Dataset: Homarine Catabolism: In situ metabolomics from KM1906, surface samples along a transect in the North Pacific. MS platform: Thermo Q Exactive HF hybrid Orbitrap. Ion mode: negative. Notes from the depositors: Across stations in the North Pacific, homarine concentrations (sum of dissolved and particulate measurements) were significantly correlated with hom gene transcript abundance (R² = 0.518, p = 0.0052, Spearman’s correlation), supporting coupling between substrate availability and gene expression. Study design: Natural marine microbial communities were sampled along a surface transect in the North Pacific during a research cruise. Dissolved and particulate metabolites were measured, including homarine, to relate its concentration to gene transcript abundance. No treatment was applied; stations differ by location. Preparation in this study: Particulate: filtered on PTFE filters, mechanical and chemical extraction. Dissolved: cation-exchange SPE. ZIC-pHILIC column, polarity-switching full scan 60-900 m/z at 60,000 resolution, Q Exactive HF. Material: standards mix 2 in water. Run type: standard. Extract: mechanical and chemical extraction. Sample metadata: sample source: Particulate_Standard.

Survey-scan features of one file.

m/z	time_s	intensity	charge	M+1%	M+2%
76.990	993	1.2e6	-	-	-
106.040	997	1.6e6	-	-	-
107.035	997	5.3e5	-	-	-
61.017	1007	4.9e5	-	-	-
61.987	1009	1.2e6	-	-	-
116.927	1010	8.8e5	-	-	-
96.976	1012	4.9e5	-	-	-
75.993	1013	1.0e6	-	-	-
61.987	1022	1.1e6	-	-	-
75.993	1022	1.0e6	-	-	-
106.040	1028	2.3e6	1	6	-
107.035	1028	8.2e5	-	-	-
95.979	1030	6.5e5	-	-	-
133.984	1031	6.2e5	-	-	-
116.928	1032	7.0e5	-	-	-
76.990	1034	1.2e6	-	-	-
61.987	1034	1.0e6	-	-	-
61.987	1038	9.3e5	-	-	-
132.056	1041	4.5e5	-	-	-
75.993	1042	9.7e5	-	-	-
61.987	1046	1.1e6	-	-	-
75.993	1046	1.0e6	-	-	-
61.987	1050	1.0e6	-	-	-
75.993	1052	1.0e6	-	-	-
214.081	1053	3.9e5	-	-	-
107.035	1055	5.9e5	-	-	-
238.892	1058	5.4e6	-	-	-
118.941	1058	2.1e6	1	4	-
78.958	1058	5.4e5	-	-	-
158.925	1059	1.6e6	-	-	-
75.993	1059	1.1e6	-	-	-
61.987	1059	1.0e6	-	-	-
138.931	1059	7.2e5	-	-	-
61.987	1066	1.0e6	-	-	-
116.928	1066	5.5e5	-	-	-
134.981	1068	6.8e5	-	-	-
61.987	1071	1.1e6	-	-	-
75.993	1072	1.0e6	-	-	-
107.035	1074	8.6e5	-	-	-
109.040	1075	7.9e5	-	-	-
